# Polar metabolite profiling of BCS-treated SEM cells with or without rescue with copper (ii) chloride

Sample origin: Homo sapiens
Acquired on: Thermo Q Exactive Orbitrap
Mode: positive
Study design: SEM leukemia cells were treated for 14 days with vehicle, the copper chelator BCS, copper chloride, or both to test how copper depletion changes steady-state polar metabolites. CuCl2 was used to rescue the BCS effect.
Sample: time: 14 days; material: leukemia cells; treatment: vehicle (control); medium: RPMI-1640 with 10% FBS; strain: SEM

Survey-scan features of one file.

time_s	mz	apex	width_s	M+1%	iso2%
490	502.121	2.8e5	7	-	-
490	305.067	2.7e5	6	-	-
490	293.067	2.2e5	10	-	-
490	213.016	2.2e5	9	-	-
490	345.080	1.9e5	37	-	-
490	355.040	1.9e5	7	-	-
490	355.072	1.8e5	6	-	-
490	382.069	1.4e5	7	-	-
490	249.185	1.2e5	146	-	-
490	212.165	9.3e4	55	-	-
490	166.086	8.9e4	22	-	-
490	149.034	8.2e4	6	-	-
490	364.123	7.9e4	12	-	-
491	183.040	3.8e5	10	-	-
491	247.093	3.5e5	10	-	-
491	348.036	1.7e5	9	-	-
491	379.100	1.5e5	9	-	-
491	477.082	1.4e5	6	-	-
491	226.071	9.7e4	18	-	-
493	349.032	5.8e5	12	-	-
493	413.061	4.7e5	7	-	-
493	302.052	4.2e5	9	-	-
493	438.099	3.0e5	7	-	-
493	443.071	2.9e5	6	-	-
493	100.112	2.9e5	60	-	-
493	186.076	2.8e5	18	-	-
493	325.030	2.7e5	7	-	-
493	603.071	2.5e5	6	-	-
493	305.110	2.5e5	6	-	-
493	230.066	2.5e5	22	-	-
493	472.109	2.3e5	6	-	-
493	391.080	1.3e5	6	-	-
493	400.242	1.0e5	21	-	-
494	270.148	6.7e5	27	-	-
494	285.013	5.1e5	7	-	-
494	227.103	4.2e5	10	-	-
494	315.069	4.0e5	18	-	-
494	182.027	3.9e5	63	-	-
494	331.043	3.5e5	15	-	-
494	160.060	3.3e5	13	-	-
494	349.090	2.8e5	6	-	-
494	283.042	2.8e5	21	-	-
494	235.092	2.5e5	9	-	-
494	140.071	1.8e5	9	-	-
494	168.069	1.8e5	19	-	-
494	318.026	1.7e5	6	-	-
494	84.044	1.5e5	22	-	-
494	158.081	1.4e5	31	-	-
494	194.102	1.3e5	33	-	-
496	148.060	7.2e5	21	-	-
496	297.097	6.8e5	10	-	-
496	239.139	6.1e5	28	-	-
496	90.055	5.4e5	15	-	-
496	178.071	4.9e5	22	-	-
496	98.984	4.9e5	10	-	-
496	293.010	4.2e5	12	-	-
496	166.071	4.1e5	24	-	-
496	130.050	3.7e5	22	-	-
496	164.055	3.7e5	28	-	-
496	355.063	3.1e5	13	-	-
496	344.089	3.0e5	9	-	-
496	300.994	2.9e5	10	-	-
496	206.066	2.9e5	28	-	-
496	351.027	2.6e5	9	-	-
496	245.113	2.5e5	9	-	-
496	260.076	2.4e5	24	-	-
496	262.004	2.3e5	6	-	-
496	645.014	2.2e5	7	-	-
496	191.055	2.1e5	9	-	-
496	213.094	2.1e5	16	-	-
496	281.067	2.1e5	10	-	-
496	184.073	1.9e5	22	-	-
496	301.053	1.9e5	28	-	-
496	258.058	1.8e5	15	-	-
496	195.061	1.7e5	16	-	-
496	242.066	1.7e5	22	-	-
496	160.024	1.7e5	18	-	-
496	250.988	1.6e5	28	-	-
496	275.087	1.6e5	12	-	-
496	325.092	1.5e5	12	-	-
496	174.076	1.4e5	27	-	-
496	162.040	1.4e5	9	-	-
496	178.035	1.3e5	16	-	-
496	209.154	1.2e5	68	-	-
496	141.091	1.2e5	62	-	-
496	313.175	1.2e5	31	-	-
496	154.086	1.2e5	31	-	-
496	142.123	1.2e5	119	-	-
497	190.071	6.7e5	13	-	-
497	146.045	6.2e5	12	-	-
497	382.999	6.1e5	9	-	-
497	360.967	5.9e5	9	-	-
497	326.088	5.8e5	16	-	-
497	259.043	5.6e5	10	-	-
497	173.044	5.5e5	12	-	-
497	340.986	5.4e5	10	-	-
497	250.092	5.2e5	13	-	-
497	248.076	4.9e5	13	-	-
497	184.082	4.9e5	6	-	-
497	275.076	4.3e5	13	-	-
497	128.034	4.3e5	19	-	-
497	147.065	4.0e5	12	-	-
497	366.974	3.9e5	9	-	-
497	103.039	3.8e5	7	-	-
497	200.113	3.8e5	7	-	-
497	310.111	3.8e5	15	-	-
497	173.008	3.7e5	7	-	-
497	402.066	3.6e5	6	-	-
497	322.008	3.6e5	9	-	-
497	167.034	3.3e5	16	-	-
497	283.078	3.0e5	13	-	-
497	79.228	2.9e5	9	-	-
497	185.027	2.9e5	10	-	-
497	553.060	2.8e5	12	-	-
497	111.044	2.6e5	10	-	-
497	276.071	2.6e5	13	-	-
497	142.050	2.5e5	30	-	-
497	375.089	2.4e5	13	-	-
497	296.097	2.4e5	12	-	-
497	225.039	2.4e5	12	-	-
497	229.957	2.3e5	9	-	-
497	194.085	2.3e5	24	-	-
497	127.039	2.2e5	9	-	-
497	660.061	2.1e5	10	-	-
497	85.028	2.1e5	7	-	-
497	241.034	2.1e5	10	-	-
497	658.063	2.0e5	9	-	-
497	662.057	2.0e5	9	-	-
497	266.087	2.0e5	12	-	-
497	234.061	1.9e5	7	-	-
497	239.055	1.8e5	9	-	-
497	223.007	1.8e5	6	-	-
497	384.148	1.8e5	10	-	-
497	241.018	1.8e5	6	-	-
497	174.040	1.7e5	22	-	-
497	214.032	1.7e5	6	-	-
497	276.195	1.7e5	15	-	-
497	138.055	1.7e5	16	-	-
497	550.063	1.7e5	10	-	-
497	337.051	1.6e5	9	-	-
497	874.066	1.6e5	7	-	-
497	313.054	1.5e5	16	-	-
497	350.107	1.5e5	19	-	-
497	232.043	1.5e5	12	-	-
497	172.097	1.4e5	120	-	-
497	389.070	1.4e5	12	-	-
497	123.080	1.3e5	138	-	-
497	142.134	1.3e5	68	-	-
497	343.064	1.3e5	12	-	-
497	276.034	1.2e5	6	-	-
497	127.050	1.2e5	16	-	-
497	145.061	1.2e5	25	-	-
497	270.117	1.2e5	27	-	-
497	182.045	1.1e5	12	-	-
499	285.046	6.8e5	12	-	-
499	391.052	6.7e5	12	-	-
499	707.070	6.7e5	12	-	-
499	287.059	4.9e5	9	-	-
499	293.040	4.3e5	12	-	-
499	287.043	4.1e5	10	-	-
499	395.046	3.6e5	13	-	-
499	342.102	3.6e5	10	-	-
499	552.061	3.5e5	9	-	-
499	156.029	3.3e5	13	-	-
499	254.087	3.3e5	10	-	-
499	495.062	3.2e5	10	-	-
499	389.055	3.1e5	12	-	-
499	113.023	3.0e5	7	-	-
499	139.039	3.0e5	10	-	-
499	294.082	3.0e5	12	-	-
499	208.045	3.0e5	7	-	-
499	287.075	2.8e5	10	-	-
499	344.040	2.5e5	9	-	-
499	199.071	2.4e5	13	-	-
499	79.007	2.3e5	12	-	-
499	79.450	2.3e5	12	-	-
499	137.023	2.1e5	7	-	-
499	201.040	2.0e5	7	-	-
499	304.086	2.0e5	6	-	-
499	605.060	1.9e5	12	-	-
499	338.341	1.9e5	12	-	-
499	211.947	1.8e5	9	-	-
499	551.062	1.7e5	10	-	-
499	276.003	1.7e5	9	-	-
499	219.057	1.6e5	25	-	-
499	397.042	1.6e5	13	-	-
499	213.039	1.6e5	10	-	-
499	123.044	1.6e5	9	-	-
499	176.055	1.6e5	21	-	-
499	169.049	1.5e5	6	-	-
499	317.085	1.4e5	21	-	-
499	299.074	1.4e5	15	-	-
499	191.066	1.2e5	12	-	-
500	393.049	7.2e5	12	-	-
500	442.058	5.4e5	12	-	-
500	208.082	5.4e5	16	-	-
500	212.056	5.3e5	12	-	-
500	157.049	5.2e5	9	-	-
500	197.045	4.5e5	12	-	-
500	450.046	4.5e5	12	-	-
500	283.049	4.4e5	12	-	-
500	263.076	4.3e5	10	-	-
500	246.061	4.0e5	7	-	-
500	721.050	4.0e5	12	-	-
500	503.050	3.9e5	13	-	-
500	179.034	3.8e5	10	-	-
500	286.039	3.7e5	7	-	-
500	308.097	3.2e5	10	-	-
500	226.092	2.8e5	9	-	-
500	181.038	2.7e5	13	-	-
500	367.004	2.6e5	12	-	-
500	151.039	2.6e5	9	-	-
500	554.053	2.5e5	10	-	-
500	171.029	2.3e5	7	-	-
500	219.050	2.2e5	7	-	-
500	198.097	2.1e5	6	-	-
500	607.058	2.1e5	10	-	-
500	181.049	2.1e5	9	-	-
500	289.041	1.8e5	9	-	-
500	268.103	1.8e5	10	-	-
500	322.076	1.7e5	12	-	-
500	124.039	1.5e5	24	-	-
500	274.056	1.4e5	12	-	-
500	351.045	1.4e5	10	-	-
500	190.035	1.4e5	7	-	-
500	351.009	1.4e5	13	-	-
500	125.034	1.3e5	7	-	-
500	380.117	1.0e5	10	-	-
500	369.001	9.5e4	27	-	-
502	359.012	7.2e5	10	-	-
502	292.102	6.3e5	10	-	-
502	143.034	6.1e5	12	-	-
502	233.065	5.4e5	12	-	-
502	185.044	5.3e5	12	-	-
502	140.034	5.1e5	10	-	-
502	215.055	4.7e5	12	-	-
502	106.086	4.6e5	21	-	-
502	202.071	4.2e5	15	-	-
502	418.960	4.2e5	12	-	-
502	262.092	4.2e5	22	-	-
502	221.065	3.8e5	12	-	-
502	238.092	3.7e5	18	-	-
502	231.049	3.3e5	13	-	-
502	335.015	2.8e5	15	-	-
502	434.934	2.7e5	10	-	-
502	162.076	2.6e5	58	-	-
502	331.065	2.3e5	12	-	-
502	305.058	2.3e5	19	-	-
502	289.053	2.3e5	10	-	-
502	552.038	2.3e5	15	-	-
502	168.077	2.2e5	9	-	-
502	256.103	2.2e5	7	-	-
502	125.023	2.1e5	7	-	-
502	121.028	2.1e5	13	-	-
502	264.071	2.1e5	19	-	-
502	321.015	2.1e5	13	-	-
502	80.948	1.9e5	10	-	-
502	374.985	1.8e5	10	-	-
502	216.050	1.7e5	9	-	-
502	440.942	1.7e5	13	-	-
502	154.050	1.7e5	21	-	-
502	313.983	1.6e5	6	-	-
502	144.066	1.5e5	52	-	-
502	305.085	1.4e5	9	-	-
502	307.065	1.2e5	9	-	-
502	311.179	1.1e5	10	-	-
502	170.045	1.1e5	10	-	-
502	181.061	9.9e4	7	-	-
503	319.041	5.0e5	9	-	-
503	258.110	5.0e5	10	-	-
503	243.048	4.2e5	33	-	-
503	810.128	3.7e5	12	-	-
503	147.040	3.7e5	6	-	-
503	174.998	3.1e5	10	-	-
503	153.090	3.1e5	18	-	-
503	192.087	2.9e5	13	-	-
503	273.058	2.8e5	27	-	-
503	165.087	2.6e5	27	-	-
503	180.087	2.6e5	21	-	-
503	347.057	2.1e5	18	-	-
503	371.059	2.0e5	7	-	-
503	317.047	1.5e5	12	-	-
503	361.075	1.4e5	15	-	-
503	319.063	1.4e5	21	-	-
503	150.076	1.3e5	25	-	-
504	117.113	4.1e5	7	-	-
504	250.051	3.2e5	17	-	-
504	146.081	1.4e5	22	-	-
504	630.045	9.5e4	14	-	-
506	189.123	1.3e5	28	-	-
508	322.105	1.6e5	8	-	-
508	287.221	6.2e4	11	-	-
509	141.999	3.1e5	15	-	-
509	213.088	8.6e4	14	-	-
509	209.154	8.4e4	14	-	-
509	666.129	7.3e4	9	-	-
509	362.065	6.9e4	8	-	-
509	206.102	6.5e4	12	-	-
509	612.995	5.9e4	8	-	-
511	231.097	4.4e5	15	-	-
511	247.140	4.0e5	14	-	-
511	314.084	3.7e5	12	-	-
511	301.031	1.5e5	12	-	-
511	209.003	1.1e5	9	-	-
511	307.026	9.9e4	11	-	-
511	123.989	8.6e4	11	-	-
511	181.008	8.2e4	6	-	-
511	391.960	7.2e4	8	-	-
511	193.155	6.3e4	14	-	-
511	330.058	6.1e4	6	-	-
511	341.083	5.6e4	8	-	-
511	208.170	5.6e4	11	-	-
512	291.068	1.4e5	17	-	-
512	171.077	6.6e4	14	-	-
512	286.248	5.5e4	6	-	-
514	261.059	5.8e5	30	-	-
514	201.087	4.1e5	15	-	-
514	277.032	6.5e4	6	-	-
514	183.077	6.1e4	11	-	-
515	231.047	5.2e5	8	-	-
515	205.118	1.6e5	10	-	-
515	346.123	9.6e4	7	-	-
515	367.092	8.3e4	15	-	-
517	332.094	6.7e5	10	-	-
517	370.986	2.9e5	7	-	-
517	191.103	1.7e5	10	-	-
517	302.086	1.6e5	10	-	-
517	563.108	1.0e5	9	-	-
517	382.133	8.2e4	6	-	-
518	288.055	6.3e5	16	-	-
518	274.092	5.0e5	13	-	-
518	292.102	3.5e5	12	-	-
518	467.042	3.0e5	16	-	-
518	292.014	2.1e5	22	-	-
518	308.984	1.9e5	7	-	-
518	226.993	1.7e5	19	-	-
518	466.046	1.4e5	12	-	-
518	348.068	1.2e5	10	-	-
518	415.083	1.2e5	13	-	-
518	217.107	9.3e4	42	-	-
518	213.123	8.0e4	25	-	-
518	102.091	7.5e4	22	-	-
518	171.101	7.2e4	31	-	-
518	252.106	5.6e4	9	-	-
520	213.160	1.8e5	268	-	-
520	255.058	1.7e5	10	-	-
520	176.092	1.5e5	18	-	-
520	377.052	1.2e5	15	-	-
520	462.088	1.1e5	10	-	-
520	419.021	8.1e4	13	-	-
520	186.124	7.1e4	16	-	-
521	385.051	6.2e5	15	-	-
521	459.149	4.2e5	7	-	-
521	247.093	3.1e5	10	-	-
521	150.128	3.0e5	140	-	-
521	197.056	2.1e5	12	-	-
521	393.101	2.0e5	9	-	-
521	441.170	2.0e5	6	-	-
521	401.024	1.8e5	10	-	-
521	277.102	1.2e5	34	-	-
521	167.045	1.2e5	7	-	-
521	332.146	1.2e5	9	-	-
521	760.575	1.1e5	7	-	-
521	290.268	1.1e5	67	-	-
521	237.196	1.0e5	64	-	-
521	195.088	1.0e5	45	-	-
521	188.129	9.4e4	54	-	-
521	477.367	9.3e4	39	-	-
521	177.112	9.0e4	18	-	-
521	109.101	8.5e4	71	-	-
521	175.123	6.4e4	18	-	-
522	133.063	6.6e5	13	-	-
522	379.029	6.6e5	10	-	-
522	465.155	6.5e5	7	-	-
522	379.043	6.3e5	10	13	-
522	362.073	6.0e5	10	-	-
522	357.117	4.8e5	10	-	-
522	290.134	4.7e5	10	-	-
522	124.073	4.4e5	10	-	-
522	537.099	3.7e5	10	-	-
522	196.064	3.6e5	9	-	-
522	305.066	3.4e5	10	-	-
522	343.152	3.3e5	16	-	-
522	397.039	3.2e5	10	-	-
522	471.149	3.0e5	9	-	-
522	371.048	2.5e5	10	-	-
522	475.017	2.3e5	9	-	-
522	378.046	2.2e5	7	-	-
522	464.159	2.0e5	7	-	-
522	179.037	1.9e5	9	-	-
522	357.059	1.6e5	10	-	-
522	323.077	1.6e5	6	-	-
522	366.131	1.6e5	6	-	-
522	470.061	1.4e5	6	-	-
522	392.084	1.3e5	7	-	-
522	235.081	1.2e5	21	-	-
522	328.110	1.1e5	34	-	-
522	414.123	1.1e5	13	-	-
522	212.105	9.4e4	10	-	-
522	446.127	9.3e4	13	-	-
